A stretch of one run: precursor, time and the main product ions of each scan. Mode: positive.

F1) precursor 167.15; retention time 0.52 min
Strong: 84.9594, 102.9698, 167.1536
Weak: 120.9803, 125.9856, 143.9962

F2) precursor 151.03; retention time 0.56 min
Strong: 100.0238, 105.0028, 128.0186
Weak: 82.0135, 86.9923, 110.0082, 118.0343, 123.0133, 146.0291

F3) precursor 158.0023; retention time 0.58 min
Strong: 97.0072, 106.9914, 125.0019
Weak: 78.9968, 111.9678, 116.9612, 129.9783, 134.9717, 148.0178, 158.0020

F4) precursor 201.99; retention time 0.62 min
Strong: 97.0072, 120.0231, 130.0073, 148.0178
Weak: 78.9969, 102.0123, 128.0698

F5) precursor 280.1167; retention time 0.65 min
Strong: 262.1060, 280.1167
Weak: 172.1112, 200.1059, 218.1166, 234.1115

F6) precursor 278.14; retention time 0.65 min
Strong: 278.1370
Weak: 99.0437, 107.0724, 108.0805, 120.0801, 121.0880, 122.0598, 123.0673, 146.0956, 162.0907, 174.0904, 180.0869, 188.1062, 190.0853, 190.1222, 192.1008, 216.0998, 218.0776, 218.1160, 232.0952, 234.1126, 234.1477, 246.1108, 250.1428, 260.0913, 260.1272

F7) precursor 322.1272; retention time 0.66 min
Strong: 192.1009, 278.1371, 322.1270
Weak: 107.0724, 120.0801, 234.1478, 260.1267, 262.1059

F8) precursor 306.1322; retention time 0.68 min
Strong: 262.1425, 306.1323
Weak: 107.0725, 120.0804, 123.0670, 126.0546, 146.0960, 146.1171, 151.0383, 162.0909, 174.0902, 176.1064, 182.9019, 202.0845, 218.1164, 218.1524, 220.0959, 230.1176, 244.0949, 244.1326, 246.1118, 253.0686, 260.0899, 262.1139, 274.0735, 274.1058, 288.0877, 288.1235

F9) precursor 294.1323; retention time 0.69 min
Strong: 294.1325
Weak: 99.0439, 107.0728, 111.0432, 120.0648, 122.0590, 123.0675, 138.0542, 139.0388, 190.0859, 200.1059, 204.1015, 206.1157, 218.1172, 222.1117, 232.1322, 234.0745, 248.1271, 249.0870, 250.1060, 250.1426, 262.0814, 262.1062, 266.1374, 276.0583, 276.0882, 276.1210, 277.0883

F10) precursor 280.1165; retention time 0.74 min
Strong: 262.1060, 280.1166
Weak: 200.1059, 218.1161, 234.1110, 235.0714

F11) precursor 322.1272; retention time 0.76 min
Strong: 192.1009, 262.1060, 278.1372, 322.1271
Weak: 107.0724, 120.0802, 234.1476, 260.1266, 290.1011, 304.1194

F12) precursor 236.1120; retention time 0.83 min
Strong: 159.0645
Weak: 97.0279, 111.0437, 126.0544, 138.0544, 140.0699, 144.0647, 168.0645, 218.1173

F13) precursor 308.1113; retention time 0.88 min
Strong: 162.0906, 246.1114, 308.1115
Weak: 99.0436, 107.0724, 122.0591, 123.0672, 162.1124, 200.0907, 218.1163, 236.1272, 262.1065, 264.1225, 290.1035

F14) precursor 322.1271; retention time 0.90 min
Strong: 262.1060, 278.1372, 322.1277
Weak: 107.0725, 138.0544, 152.0695, 192.1010, 206.0803, 234.1474, 260.1267, 262.0783, 278.1056, 304.0845, 304.1177

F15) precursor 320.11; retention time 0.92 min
Strong: 276.1214, 320.1124
Weak: 107.0708, 120.0786, 131.0704, 146.0959, 191.0934, 232.1321, 258.1113

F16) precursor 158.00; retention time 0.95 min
Strong: 97.0072, 106.9914, 125.0019
Weak: 78.9968, 84.0441, 98.0596, 140.0698, 148.0178, 158.0022

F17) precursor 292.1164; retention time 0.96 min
Strong: 248.1268, 292.1164
Weak: 99.0433, 100.1115, 107.0724, 108.0802, 111.0432, 114.0550, 120.0802, 126.0543, 128.0700, 165.0180, 202.1216, 204.1373, 229.0717, 230.1162, 232.0959, 239.0904, 246.1114, 247.0689, 248.0886, 257.0642, 274.0791

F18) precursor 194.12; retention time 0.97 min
Strong: 135.0434, 194.1166
Weak: 107.0486, 141.9694, 148.0752, 153.0150, 170.9721, 171.0256, 173.0047, 176.0696

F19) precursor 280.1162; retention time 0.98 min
Strong: 262.1060, 280.1164
Weak: 172.1112, 200.1059, 218.1167, 234.1113

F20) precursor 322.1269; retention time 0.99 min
Strong: 192.1010, 262.1060, 278.1372, 322.1272
Weak: 107.0724, 120.0802, 138.0545, 216.1373, 234.1480, 260.1272, 276.1228, 304.1175

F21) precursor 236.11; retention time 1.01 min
Strong: 159.0645, 218.1167
Weak: 96.0439, 111.0434, 140.0696, 152.0698, 168.0647, 172.1116, 190.0852, 190.1217, 192.1004, 200.1059, 218.0807

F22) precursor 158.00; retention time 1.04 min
Strong: 97.0072, 106.9914, 125.0019
Weak: 78.9969, 98.0597, 148.0178

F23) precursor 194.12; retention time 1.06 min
Strong: 135.0434, 194.1168
Weak: 107.0487, 141.9695, 148.0748, 149.0593, 153.0151, 170.9724, 171.0257, 173.0048, 176.0697

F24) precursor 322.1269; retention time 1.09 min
Strong: 192.1010, 262.1063, 278.1371, 322.1268
Weak: 107.0725, 120.0803, 234.1479, 260.1260

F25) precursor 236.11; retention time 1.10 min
Strong: 159.0645, 218.1167
Weak: 152.0697, 168.0647, 172.1106, 190.1217

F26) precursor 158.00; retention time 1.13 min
Strong: 97.0071, 106.9914, 125.0019
Weak: 78.9968, 98.0595, 148.0175, 158.0021

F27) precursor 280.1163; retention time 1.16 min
Strong: 262.1060, 280.1166
Weak: 172.1110, 200.1060, 218.1164, 234.1101

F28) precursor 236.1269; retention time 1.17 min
Strong: 218.1166, 236.1270
Weak: 152.0703, 159.0645, 172.1106, 190.1218

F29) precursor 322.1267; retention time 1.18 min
Strong: 192.1008, 262.1058, 278.1370, 322.1268
Weak: 100.1118, 107.0723, 120.0800, 234.1474, 260.1264, 290.1006

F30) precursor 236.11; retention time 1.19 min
Strong: 218.1166
Weak: 96.0440, 152.0700, 159.0645, 190.1215

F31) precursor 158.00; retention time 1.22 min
Strong: 97.0072, 106.9914, 125.0019
Weak: 78.9968, 148.0175

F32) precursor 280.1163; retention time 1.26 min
Strong: 262.1061, 280.1168
Weak: 123.0673, 200.1059, 218.1160, 234.1103

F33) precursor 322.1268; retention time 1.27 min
Strong: 192.1010, 278.1372, 322.1270
Weak: 107.0724, 120.0801, 234.1479, 260.1271, 262.1060

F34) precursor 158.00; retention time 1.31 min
Strong: 97.0072, 106.9914, 125.0019
Weak: 78.9969, 111.9681, 148.0179, 158.0022

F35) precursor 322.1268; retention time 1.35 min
Strong: 192.1009, 278.1371, 322.1277
Weak: 107.0724, 120.0802, 234.1474, 260.1268, 262.1062

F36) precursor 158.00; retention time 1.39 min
Strong: 97.0072, 106.9914, 125.0019
Weak: 78.9968, 98.0595, 158.0021

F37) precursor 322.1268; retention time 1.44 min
Strong: 192.1010, 278.1372, 322.1267
Weak: 107.0724, 120.0801, 234.1479, 260.1266, 262.1060

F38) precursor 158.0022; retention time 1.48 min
Strong: 97.0072, 106.9914, 125.0019
Weak: 78.9968, 98.0597, 148.0179

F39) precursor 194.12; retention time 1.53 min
Strong: 135.0433, 194.1165
Weak: 107.0486, 148.0742, 148.1117, 149.0592, 170.9726, 176.0689

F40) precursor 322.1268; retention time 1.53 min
Strong: 192.1010, 278.1372, 322.1273
Weak: 107.0725, 120.0801, 234.1479, 260.1267, 262.1059

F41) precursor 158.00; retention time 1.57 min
Strong: 97.0072, 106.9914, 125.0019
Weak: 78.9968, 98.0596, 111.9677, 148.0181, 158.0023

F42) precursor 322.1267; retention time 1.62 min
Strong: 192.1009, 278.1371
Weak: 107.0723, 120.0801, 234.1478, 260.1267, 262.1059, 322.1268

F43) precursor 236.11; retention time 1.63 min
Strong: 159.0645, 218.1167
Weak: 96.0440, 152.0700, 176.0814, 190.1216

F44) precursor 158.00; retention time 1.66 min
Strong: 97.0072, 106.9915, 125.0020
Weak: 78.9969, 98.0596, 148.0179, 158.0029

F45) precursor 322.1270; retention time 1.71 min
Strong: 192.1009, 278.1371
Weak: 107.0724, 120.0802, 234.1478, 260.1267, 262.1062, 322.1267

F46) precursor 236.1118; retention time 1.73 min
Strong: 159.0645, 218.1166
Weak: 117.0538, 190.1213, 218.0827

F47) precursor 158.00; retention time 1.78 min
Strong: 97.0071, 106.9914, 125.0019
Weak: 78.9968, 98.0595, 111.9676, 112.0749, 148.0175

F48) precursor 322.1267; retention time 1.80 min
Strong: 192.1010, 278.1371, 322.1267
Weak: 107.0724, 120.0803, 234.1478, 260.1265, 262.1060

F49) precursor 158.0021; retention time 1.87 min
Strong: 97.0072, 106.9915, 125.0020
Weak: 78.9969, 84.0441, 98.0596, 112.0755, 148.0177

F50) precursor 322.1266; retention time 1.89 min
Strong: 192.1010, 278.1372, 322.1274
Weak: 107.0725, 120.0803, 138.0544, 234.1478, 260.1266, 262.1054, 276.1222, 304.1173

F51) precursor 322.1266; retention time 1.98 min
Strong: 192.1008, 278.1371, 322.1275
Weak: 98.0596, 107.0725, 108.0803, 111.0433, 120.0802, 126.0542, 138.0542, 168.0646, 185.0431, 186.0755, 202.0845, 213.0369, 220.0953, 234.1485, 255.0510, 260.1276, 262.1062, 269.0677, 269.0996, 276.0933, 276.1218, 287.0754, 287.1083, 304.0849, 304.1169

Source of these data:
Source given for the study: environmental samples
MS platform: Q Exactive
Material: soil dissolved organic matter
Extract: solid phase extraction (PPL), methanol
Setting: Amazon rain-forest soil
Method: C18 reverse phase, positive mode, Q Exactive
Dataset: Soil DOM
Repository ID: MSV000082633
